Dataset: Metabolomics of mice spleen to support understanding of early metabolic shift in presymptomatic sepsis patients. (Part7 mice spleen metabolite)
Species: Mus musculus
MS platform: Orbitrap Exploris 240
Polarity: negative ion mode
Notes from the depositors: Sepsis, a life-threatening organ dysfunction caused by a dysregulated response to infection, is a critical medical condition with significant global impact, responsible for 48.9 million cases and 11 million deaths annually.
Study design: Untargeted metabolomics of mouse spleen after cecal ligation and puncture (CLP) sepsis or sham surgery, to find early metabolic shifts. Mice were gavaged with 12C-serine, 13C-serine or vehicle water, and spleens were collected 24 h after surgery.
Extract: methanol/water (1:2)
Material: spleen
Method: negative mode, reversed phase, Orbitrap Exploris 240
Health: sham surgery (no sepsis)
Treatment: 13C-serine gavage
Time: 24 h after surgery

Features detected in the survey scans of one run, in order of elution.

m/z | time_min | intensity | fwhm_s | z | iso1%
377.089 | 3.83 | 7.7e4 | 4 | - | -
287.987 | 3.83 | 7.4e4 | 5 | - | -
387.943 | 3.83 | 7.2e4 | 5 | - | -
222.988 | 3.83 | 6.5e4 | 4 | - | -
231.020 | 3.84 | 5.5e5 | 4 | - | -
316.109 | 3.84 | 4.8e5 | 4 | 1 | 14
276.018 | 3.84 | 4.4e5 | 5 | 1 | 11
264.981 | 3.84 | 3.8e5 | 5 | - | -
474.092 | 3.84 | 3.5e5 | 4 | 1 | 19
491.194 | 3.84 | 3.3e5 | 3 | 1 | 23
350.070 | 3.84 | 2.9e5 | 4 | 1 | 14
428.086 | 3.84 | 2.8e5 | 4 | 1 | 21
265.989 | 3.84 | 2.7e5 | 4 | 1 | 7
342.997 | 3.84 | 2.5e5 | 7 | - | -
445.188 | 3.84 | 2.4e5 | 3 | 1 | 20
220.991 | 3.84 | 2.0e5 | 4 | - | -
358.104 | 3.84 | 1.6e5 | 4 | 1 | 21
284.026 | 3.84 | 1.6e5 | 4 | 1 | 12
321.015 | 3.84 | 1.5e5 | 5 | - | -
254.952 | 3.84 | 1.4e5 | 6 | - | -
273.015 | 3.84 | 1.3e5 | 5 | - | -
559.182 | 3.84 | 9.4e4 | 3 | - | -
681.971 | 3.84 | 9.2e4 | 4 | 1 | 35
255.960 | 3.84 | 9.1e4 | 4 | - | -
306.080 | 3.84 | 9.0e4 | 4 | - | -
256.948 | 3.84 | 7.6e4 | 6 | - | -
421.948 | 3.84 | 7.6e4 | 5 | - | -
292.000 | 3.84 | 6.8e4 | 5 | - | -
377.151 | 3.84 | 6.1e4 | 4 | - | -
373.076 | 3.84 | 6.1e4 | 4 | - | -
596.882 | 3.85 | 1.2e5 | 7 | 1 | 31
392.945 | 3.85 | 7.0e4 | 7 | - | -
213.918 | 3.85 | 6.5e4 | 7 | - | -
332.969 | 3.86 | 8.8e4 | 6 | - | -
199.899 | 3.93 | 1.9e5 | 17 | - | -
242.888 | 3.93 | 6.3e4 | 8 | - | -
453.786 | 3.93 | 6.0e4 | 9 | - | -
137.899 | 3.95 | 5.7e5 | 46 | - | -
197.902 | 3.95 | 5.6e5 | 17 | - | -
100.934 | 3.95 | 3.3e5 | 3 | - | -
129.936 | 3.95 | 2.6e5 | 9 | - | -
116.929 | 3.95 | 2.4e5 | 8 | - | -
163.941 | 3.95 | 2.3e5 | 108 | - | -
187.874 | 3.95 | 1.7e5 | 9 | - | -
101.941 | 3.95 | 1.7e5 | 118 | - | -
153.913 | 3.95 | 1.7e5 | 17 | - | -
223.902 | 3.95 | 1.3e5 | 10 | - | -
144.923 | 3.95 | 1.2e5 | 7 | - | -
173.926 | 3.95 | 1.2e5 | 7 | - | -
238.875 | 3.95 | 1.1e5 | 9 | - | -
189.871 | 3.95 | 1.1e5 | 9 | - | -
293.885 | 3.95 | 1.1e5 | 8 | - | -
265.890 | 3.95 | 1.0e5 | 8 | - | -
248.904 | 3.95 | 9.5e4 | 17 | - | -
123.878 | 3.95 | 8.7e4 | 10 | - | -
102.934 | 3.95 | 8.4e4 | 18 | - | -
252.916 | 3.95 | 8.2e4 | 9 | - | -
226.901 | 3.95 | 7.2e4 | 9 | - | -
230.115 | 3.95 | 7.1e4 | 5 | - | -
119.908 | 3.95 | 6.8e4 | 4 | - | -
352.854 | 3.95 | 6.6e4 | 9 | - | -
143.884 | 3.95 | 6.6e4 | 10 | - | -
220.909 | 3.96 | 6.1e4 | 11 | - | -
511.793 | 3.97 | 1.6e5 | 17 | - | -
465.787 | 3.97 | 1.3e5 | 17 | - | -
656.715 | 3.97 | 9.8e4 | 9 | 1 | 31
294.110 | 4.01 | 1.4e5 | 6 | 1 | 17
353.060 | 4.02 | 1.8e5 | 5 | 1 | 12
331.078 | 4.02 | 1.7e5 | 4 | 1 | 13
399.065 | 4.02 | 1.1e5 | 4 | - | -
265.015 | 4.02 | 8.2e4 | 6 | - | -
102.949 | 4.03 | 3.6e5 | 286 | - | -
380.224 | 4.03 | 3.2e5 | 3 | 1 | 17
275.044 | 4.03 | 2.4e5 | 4 | - | -
426.230 | 4.03 | 2.0e5 | 3 | 1 | 20
286.081 | 4.03 | 2.0e5 | 5 | - | -
241.083 | 4.03 | 1.5e5 | 4 | - | -
444.011 | 4.03 | 1.4e5 | 4 | 1 | 27
322.003 | 4.03 | 1.4e5 | 5 | - | -
427.183 | 4.03 | 1.3e5 | 3 | 1 | 18
494.218 | 4.03 | 1.1e5 | 3 | - | -
606.945 | 4.03 | 9.9e4 | 5 | 1 | 35
379.218 | 4.03 | 9.8e4 | 3 | - | -
276.052 | 4.03 | 8.9e4 | 4 | - | -
277.041 | 4.03 | 8.1e4 | 4 | - | -
189.040 | 4.03 | 7.7e4 | 4 | - | -
283.077 | 4.03 | 6.8e4 | 4 | - | -
231.054 | 4.03 | 6.2e4 | 4 | - | -
132.868 | 4.04 | 3.8e5 | 30 | - | -
134.865 | 4.04 | 3.0e5 | 10 | - | -
332.031 | 4.04 | 2.2e5 | 4 | 1 | 13
136.910 | 4.04 | 1.6e5 | 9 | - | -
284.066 | 4.04 | 1.4e5 | 4 | - | -
180.900 | 4.04 | 1.4e5 | 108 | - | -
126.881 | 4.04 | 1.3e5 | 9 | - | -
170.871 | 4.04 | 1.3e5 | 9 | - | -
128.878 | 4.04 | 9.3e4 | 9 | - | -
162.839 | 4.05 | 2.0e5 | 9 | - | -
336.859 | 4.05 | 1.7e5 | 57 | - | -
157.872 | 4.05 | 1.2e5 | 30 | - | -
136.863 | 4.05 | 1.0e5 | 30 | - | -
311.974 | 4.05 | 8.0e4 | 6 | - | -
164.836 | 4.05 | 6.8e4 | 7 | - | -
116.928 | 4.08 | 2.2e5 | 3 | - | -
221.843 | 4.09 | 1.0e5 | 6 | - | -
219.845 | 4.10 | 1.3e5 | 7 | - | -
207.837 | 4.12 | 4.5e5 | 5 | - | -
205.840 | 4.12 | 4.3e5 | 5 | - | -
219.863 | 4.12 | 1.9e5 | 5 | - | -
123.902 | 4.12 | 1.8e5 | 48 | - | -
163.847 | 4.12 | 1.7e5 | 5 | - | -
161.850 | 4.12 | 1.6e5 | 5 | - | -
129.867 | 4.12 | 1.4e5 | 6 | - | -
209.834 | 4.12 | 1.4e5 | 6 | - | -
236.930 | 4.12 | 1.3e5 | 18 | - | -
133.907 | 4.12 | 1.2e5 | 17 | - | -
275.919 | 4.12 | 1.1e5 | 6 | - | -
303.913 | 4.12 | 1.0e5 | 6 | - | -
213.873 | 4.12 | 9.8e4 | 5 | - | -
293.885 | 4.12 | 9.7e4 | 5 | - | -
265.890 | 4.12 | 9.2e4 | 5 | - | -
197.808 | 4.12 | 9.1e4 | 7 | - | -
169.907 | 4.12 | 6.7e4 | 17 | - | -
165.844 | 4.12 | 6.3e4 | 5 | - | -
141.913 | 4.12 | 6.3e4 | 18 | - | -
228.846 | 4.12 | 6.0e4 | 5 | - | -
100.934 | 4.13 | 2.5e5 | 5 | - | -
85.947 | 4.13 | 7.3e4 | 5 | - | -
158.908 | 4.13 | 7.2e4 | 34 | - | -
342.997 | 4.14 | 1.9e5 | 3 | - | -
254.952 | 4.14 | 1.5e5 | 4 | - | -
596.882 | 4.14 | 1.3e5 | 4 | - | -
389.003 | 4.14 | 1.0e5 | 3 | - | -
256.949 | 4.14 | 7.7e4 | 10 | - | -
292.926 | 4.14 | 7.4e4 | 2 | - | -
290.929 | 4.14 | 6.7e4 | 2 | - | -
332.969 | 4.14 | 6.6e4 | 2 | - | -
264.981 | 4.15 | 3.5e5 | 9 | - | -
166.051 | 4.15 | 1.4e5 | 6 | - | -
370.161 | 4.15 | 8.0e4 | 3 | - | -
681.971 | 4.16 | 1.2e5 | 7 | - | -
377.089 | 4.16 | 9.5e4 | 7 | 1 | 15
578.190 | 4.16 | 8.4e4 | 3 | - | -
349.868 | 4.16 | 8.1e4 | 9 | - | -
220.991 | 4.17 | 3.0e5 | 7 | - | -
255.960 | 4.17 | 1.9e5 | 6 | - | -
306.080 | 4.17 | 1.4e5 | 7 | 1 | 23
257.957 | 4.17 | 1.1e5 | 6 | - | -
232.028 | 4.17 | 1.1e5 | 6 | 1 | 10
219.983 | 4.17 | 1.1e5 | 6 | - | -
507.037 | 4.17 | 1.1e5 | 5 | 1 | 18
274.023 | 4.17 | 9.7e4 | 5 | - | -
359.108 | 4.17 | 6.6e4 | 7 | - | -
350.070 | 4.18 | 4.9e5 | 7 | 1 | 30
377.151 | 4.18 | 3.2e5 | 5 | 1 | 18
481.165 | 4.18 | 1.9e5 | 5 | 1 | 26
130.087 | 4.18 | 1.9e5 | 5 | - | -
363.107 | 4.18 | 1.8e5 | 5 | 1 | 15
489.199 | 4.18 | 1.7e5 | 5 | 1 | 23
937.390 | 4.18 | 1.6e5 | 5 | 1 | 42
462.240 | 4.18 | 1.6e5 | 4 | 1 | 25
369.114 | 4.18 | 1.3e5 | 4 | 1 | 20
508.184 | 4.18 | 1.1e5 | 6 | 1 | 24
767.060 | 4.18 | 1.0e5 | 5 | 1 | 41
443.193 | 4.18 | 9.6e4 | 5 | - | -
288.995 | 4.18 | 6.9e4 | 7 | - | -
256.031 | 4.18 | 6.9e4 | 5 | - | -
807.301 | 4.18 | 6.8e4 | 5 | 1 | 39
592.126 | 4.18 | 6.8e4 | 5 | 1 | 32
284.025 | 4.20 | 4.8e5 | 6 | 1 | 10
559.181 | 4.20 | 2.1e5 | 6 | 1 | 26
519.038 | 4.20 | 2.1e5 | 5 | 1 | 32
317.021 | 4.20 | 1.9e5 | 5 | 1 | 22
213.010 | 4.20 | 9.9e4 | 5 | - | -
401.198 | 4.20 | 9.4e4 | 5 | 1 | 22
396.076 | 4.20 | 7.6e4 | 7 | - | -
314.094 | 4.20 | 6.6e4 | 6 | - | -
230.012 | 4.20 | 6.5e4 | 6 | - | -
282.030 | 4.20 | 6.1e4 | 6 | - | -
358.104 | 4.21 | 4.3e5 | 6 | - | -
433.948 | 4.21 | 4.1e5 | 8 | 1 | 25
852.300 | 4.21 | 3.1e5 | 5 | 1 | 42
404.109 | 4.21 | 1.9e5 | 6 | 1 | 17
89.941 | 4.21 | 1.2e5 | 7 | - | -
103.920 | 4.21 | 1.1e5 | 10 | - | -
248.023 | 4.21 | 9.8e4 | 6 | - | -
222.988 | 4.21 | 9.2e4 | 7 | - | -
314.114 | 4.21 | 9.2e4 | 7 | - | -
722.213 | 4.21 | 9.1e4 | 5 | 1 | 33
229.025 | 4.21 | 7.7e4 | 7 | - | -
344.006 | 4.21 | 7.2e4 | 6 | - | -
217.004 | 4.21 | 6.7e4 | 7 | - | -
571.132 | 4.21 | 6.6e4 | 5 | - | -
116.929 | 4.22 | 2.5e5 | 31 | - | -
421.948 | 4.22 | 9.9e4 | 7 | - | -
608.122 | 4.22 | 9.8e4 | 7 | 1 | 27
387.943 | 4.22 | 8.7e4 | 8 | 1 | 18
87.925 | 4.22 | 8.7e4 | 8 | - | -
373.076 | 4.22 | 6.5e4 | 7 | - | -
219.081 | 4.23 | 4.6e5 | 4 | 1 | 8
474.092 | 4.23 | 4.2e5 | 8 | 1 | 21
235.076 | 4.23 | 3.1e5 | 4 | 1 | 8
428.086 | 4.23 | 2.7e5 | 8 | 1 | 22
403.087 | 4.23 | 2.6e5 | 4 | 1 | 29
317.998 | 4.23 | 2.3e5 | 4 | 1 | 13
321.015 | 4.23 | 2.0e5 | 9 | 1 | 15
419.082 | 4.23 | 1.4e5 | 4 | - | -
392.945 | 4.23 | 6.6e4 | 9 | - | -
523.032 | 4.23 | 6.2e4 | 5 | - | -
307.969 | 4.24 | 1.4e5 | 4 | - | -
273.015 | 4.24 | 1.3e5 | 8 | - | -
266.978 | 4.24 | 1.0e5 | 5 | - | -
287.987 | 4.24 | 7.2e4 | 4 | - | -
89.024 | 4.25 | 3.6e5 | 17 | - | -
447.131 | 4.25 | 2.5e5 | 3 | 1 | 21
342.997 | 4.25 | 2.4e5 | 4 | - | -
596.882 | 4.25 | 1.2e5 | 5 | 1 | 25
389.003 | 4.25 | 1.1e5 | 4 | - | -
343.946 | 4.25 | 7.0e4 | 4 | - | -
532.221 | 4.25 | 6.9e4 | 3 | - | -
332.968 | 4.25 | 6.5e4 | 4 | - | -
158.908 | 4.25 | 6.4e4 | 5 | - | -
437.103 | 4.25 | 6.2e4 | 3 | - | -
362.042 | 4.26 | 2.9e5 | 4 | 1 | 14
352.013 | 4.26 | 2.2e5 | 4 | 1 | 12
348.859 | 4.26 | 2.0e5 | 12 | - | -
317.044 | 4.26 | 6.4e4 | 4 | - | -
341.984 | 4.27 | 1.9e5 | 3 | - | -
343.981 | 4.27 | 1.1e5 | 3 | - | -
187.109 | 4.27 | 9.0e4 | 5 | - | -
350.034 | 4.27 | 7.4e4 | 4 | 1 | 18
360.062 | 4.29 | 2.4e5 | 4 | 1 | 16
615.832 | 4.29 | 7.6e4 | 2 | - | -
314.057 | 4.29 | 6.3e4 | 4 | - | -
130.051 | 4.30 | 5.0e5 | 4 | 1 | 5
274.974 | 4.30 | 4.5e5 | 4 | 1 | 8
234.956 | 4.30 | 2.0e5 | 3 | - | -
264.945 | 4.30 | 1.9e5 | 4 | - | -
88.040 | 4.30 | 1.7e5 | 4 | - | -
279.954 | 4.30 | 1.4e5 | 4 | - | -
325.959 | 4.30 | 7.9e4 | 4 | - | -
136.028 | 4.30 | 7.4e4 | 3 | - | -
310.950 | 4.30 | 7.2e4 | 4 | - | -
320.979 | 4.30 | 7.1e4 | 4 | - | -
292.026 | 4.30 | 6.0e4 | 3 | - | -
587.353 | 4.31 | 1.5e5 | 3 | - | -
173.093 | 4.31 | 1.5e5 | 3 | - | -
380.886 | 4.31 | 6.7e4 | 5 | - | -
217.083 | 4.32 | 4.3e5 | 3 | 1 | 10
117.019 | 4.32 | 3.0e5 | 3 | - | -
239.903 | 4.32 | 1.6e5 | 10 | - | -
185.057 | 4.32 | 1.3e5 | 3 | - | -
808.419 | 4.33 | 1.2e5 | 3 | - | -
125.873 | 4.34 | 5.0e5 | 3 | - | -
307.856 | 4.34 | 1.0e5 | 6 | - | -
257.914 | 4.34 | 8.5e4 | 9 | - | -
256.956 | 4.34 | 7.5e4 | 9 | - | -
133.907 | 4.34 | 6.4e4 | 10 | - | -
160.842 | 4.35 | 3.1e5 | 5 | - | -
162.839 | 4.35 | 3.1e5 | 5 | - | -
229.874 | 4.35 | 1.9e5 | 9 | - | -
136.910 | 4.35 | 1.5e5 | 5 | - | -
219.845 | 4.35 | 1.4e5 | 5 | - | -
336.859 | 4.35 | 1.3e5 | 6 | 1 | 13
180.900 | 4.35 | 1.3e5 | 5 | - | -
170.871 | 4.35 | 1.2e5 | 5 | - | -
155.874 | 4.35 | 1.0e5 | 5 | - | -
128.878 | 4.35 | 1.0e5 | 5 | - | -
134.988 | 4.35 | 8.1e4 | 10 | - | -
172.868 | 4.35 | 7.8e4 | 4 | - | -
183.848 | 4.35 | 7.6e4 | 5 | - | -
187.861 | 4.35 | 7.5e4 | 5 | - | -
223.902 | 4.35 | 7.3e4 | 9 | - | -
231.871 | 4.35 | 7.2e4 | 5 | - | -
238.858 | 4.35 | 6.5e4 | 4 | - | -
217.866 | 4.36 | 4.4e5 | 5 | 1 | 3
127.870 | 4.36 | 3.5e5 | 5 | - | -
197.902 | 4.36 | 2.1e5 | 9 | - | -
207.837 | 4.36 | 1.8e5 | 4 | - | -
205.840 | 4.36 | 1.7e5 | 4 | - | -
126.881 | 4.36 | 1.5e5 | 5 | - | -
343.235 | 4.36 | 1.3e5 | 3 | - | -
164.836 | 4.36 | 1.0e5 | 5 | - | -
221.843 | 4.36 | 9.3e4 | 5 | - | -
199.899 | 4.36 | 8.7e4 | 9 | - | -
161.850 | 4.36 | 8.4e4 | 3 | - | -
511.793 | 4.36 | 8.2e4 | 5 | 1 | 23
157.872 | 4.36 | 8.0e4 | 4 | - | -
163.847 | 4.36 | 6.9e4 | 4 | - | -
303.913 | 4.36 | 6.8e4 | 8 | - | -
248.904 | 4.36 | 6.7e4 | 8 | - | -
197.808 | 4.36 | 6.6e4 | 3 | - | -
465.787 | 4.36 | 6.5e4 | 5 | 1 | 34
293.885 | 4.36 | 6.1e4 | 4 | - | -
209.834 | 4.36 | 6.1e4 | 4 | - | -
248.887 | 4.36 | 6.1e4 | 4 | - | -
395.241 | 4.39 | 4.3e5 | 3 | - | -
341.984 | 4.39 | 3.9e5 | 2 | - | -
352.013 | 4.39 | 3.4e5 | 2 | - | -
343.981 | 4.39 | 2.3e5 | 2 | - | -
132.868 | 4.39 | 2.3e5 | 5 | - | -
407.009 | 4.39 | 1.7e5 | 3 | - | -
134.865 | 4.39 | 1.6e5 | 5 | - | -
137.036 | 4.39 | 1.5e5 | 3 | - | -
354.009 | 4.39 | 9.5e4 | 3 | - | -
339.838 | 4.39 | 7.4e4 | 6 | - | -
362.042 | 4.40 | 3.7e5 | 3 | 1 | 16
315.204 | 4.40 | 3.3e5 | 3 | - | -
524.135 | 4.40 | 2.6e5 | 2 | - | -
317.044 | 4.40 | 1.9e5 | 3 | - | -
307.015 | 4.40 | 1.3e5 | 3 | - | -
362.012 | 4.40 | 1.0e5 | 3 | - | -
319.044 | 4.40 | 7.6e4 | 3 | - | -
401.215 | 4.40 | 7.3e4 | 6 | - | -
331.112 | 4.41 | 5.7e5 | 3 | 1 | 12
358.047 | 4.41 | 3.4e5 | 3 | - | -
345.214 | 4.41 | 3.0e5 | 3 | - | -
218.117 | 4.41 | 2.4e5 | 3 | - | -
443.232 | 4.41 | 2.0e5 | 3 | - | -
376.079 | 4.41 | 1.9e5 | 3 | 1 | 16
497.110 | 4.41 | 1.8e5 | 3 | 1 | 28
444.210 | 4.41 | 1.7e5 | 3 | - | -
488.158 | 4.41 | 1.7e5 | 3 | - | -
445.221 | 4.41 | 1.5e5 | 3 | - | -
407.157 | 4.41 | 1.1e5 | 2 | - | -
452.112 | 4.41 | 1.1e5 | 3 | - | -
656.422 | 4.41 | 1.0e5 | 3 | - | -
243.116 | 4.41 | 8.2e4 | 3 | - | -
487.082 | 4.41 | 8.0e4 | 3 | - | -
143.119 | 4.41 | 7.7e4 | 3 | - | -
203.082 | 4.41 | 7.6e4 | 4 | - | -
175.942 | 4.41 | 7.4e4 | 11 | - | -
130.087 | 4.41 | 7.3e4 | 3 | - | -
245.060 | 4.41 | 7.2e4 | 3 | - | -
325.997 | 4.42 | 4.1e5 | 3 | 1 | 11
89.024 | 4.42 | 3.7e5 | 7 | - | -
461.065 | 4.42 | 3.5e5 | 3 | 1 | 25
232.931 | 4.42 | 2.7e5 | 7 | 1 | 15
367.000 | 4.42 | 2.5e5 | 3 | - | -
596.134 | 4.42 | 2.4e5 | 3 | - | -
191.020 | 4.42 | 2.4e5 | 3 | - | -
188.941 | 4.42 | 2.2e5 | 5 | 1 | 13
460.057 | 4.42 | 2.1e5 | 3 | - | -
632.179 | 4.42 | 2.1e5 | 3 | - | -
483.928 | 4.42 | 1.8e5 | 3 | 1 | 38
243.099 | 4.42 | 1.6e5 | 12 | - | -
383.123 | 4.42 | 1.4e5 | 3 | - | -
229.937 | 4.42 | 1.3e5 | 5 | - | -
451.036 | 4.42 | 1.2e5 | 3 | - | -
157.931 | 4.42 | 1.1e5 | 5 | - | -
155.119 | 4.42 | 1.1e5 | 3 | - | -
185.947 | 4.42 | 1.0e5 | 5 | - | -
312.042 | 4.42 | 8.6e4 | 3 | - | -
305.939 | 4.42 | 7.5e4 | 3 | - | -
169.098 | 4.42 | 6.9e4 | 3 | - | -
248.054 | 4.42 | 6.4e4 | 3 | - | -
141.936 | 4.42 | 6.2e4 | 4 | - | -
189.940 | 4.42 | 6.2e4 | 4 | - | -
142.944 | 4.42 | 6.2e4 | 3 | - | -
324.989 | 4.43 | 4.4e5 | 5 | - | -
323.113 | 4.43 | 3.4e5 | 2 | - | -
506.063 | 4.43 | 2.8e5 | 3 | 1 | 24
229.083 | 4.43 | 1.8e5 | 2 | - | -
143.952 | 4.43 | 1.1e5 | 5 | - | -
255.110 | 4.43 | 1.1e5 | 2 | - | -
334.005 | 4.43 | 9.2e4 | 3 | - | -
386.241 | 4.43 | 7.9e4 | 3 | - | -
315.968 | 4.43 | 7.8e4 | 5 | - | -
437.922 | 4.43 | 7.3e4 | 3 | - | -
370.994 | 4.43 | 7.3e4 | 5 | - | -
346.125 | 4.43 | 7.2e4 | 2 | - | -
731.383 | 4.44 | 1.8e5 | 2 | - | -
359.230 | 4.44 | 1.5e5 | 2 | - | -
400.181 | 4.44 | 1.1e5 | 2 | - | -
386.113 | 4.44 | 8.6e4 | 3 | - | -
359.157 | 4.44 | 6.3e4 | 2 | - | -
349.987 | 4.45 | 3.9e5 | 3 | 1 | 9
213.088 | 4.45 | 3.2e5 | 3 | 1 | 11
339.959 | 4.45 | 2.0e5 | 3 | - | -
116.072 | 4.45 | 8.9e4 | 3 | - | -
304.990 | 4.45 | 8.1e4 | 3 | - | -
341.955 | 4.45 | 7.6e4 | 2 | - | -
303.982 | 4.45 | 7.2e4 | 2 | - | -
173.093 | 4.47 | 1.9e5 | 3 | - | -
217.083 | 4.47 | 1.7e5 | 3 | - | -
437.208 | 4.47 | 8.8e4 | 3 | - | -
329.930 | 4.47 | 8.1e4 | 3 | - | -
343.210 | 4.47 | 7.4e4 | 3 | - | -
333.074 | 4.47 | 6.3e4 | 3 | - | -
364.003 | 4.48 | 5.1e5 | 3 | 1 | 14
353.974 | 4.48 | 3.0e5 | 3 | 1 | 13
274.105 | 4.48 | 2.2e5 | 3 | 1 | 11
316.036 | 4.48 | 1.9e5 | 3 | - | -
343.946 | 4.48 | 1.7e5 | 3 | - | -
306.008 | 4.48 | 1.5e5 | 3 | - | -
345.943 | 4.48 | 9.5e4 | 3 | - | -
317.998 | 4.48 | 8.6e4 | 3 | - | -
308.977 | 4.48 | 8.2e4 | 3 | - | -
408.087 | 4.48 | 7.9e4 | 3 | - | -
319.006 | 4.48 | 7.6e4 | 3 | - | -
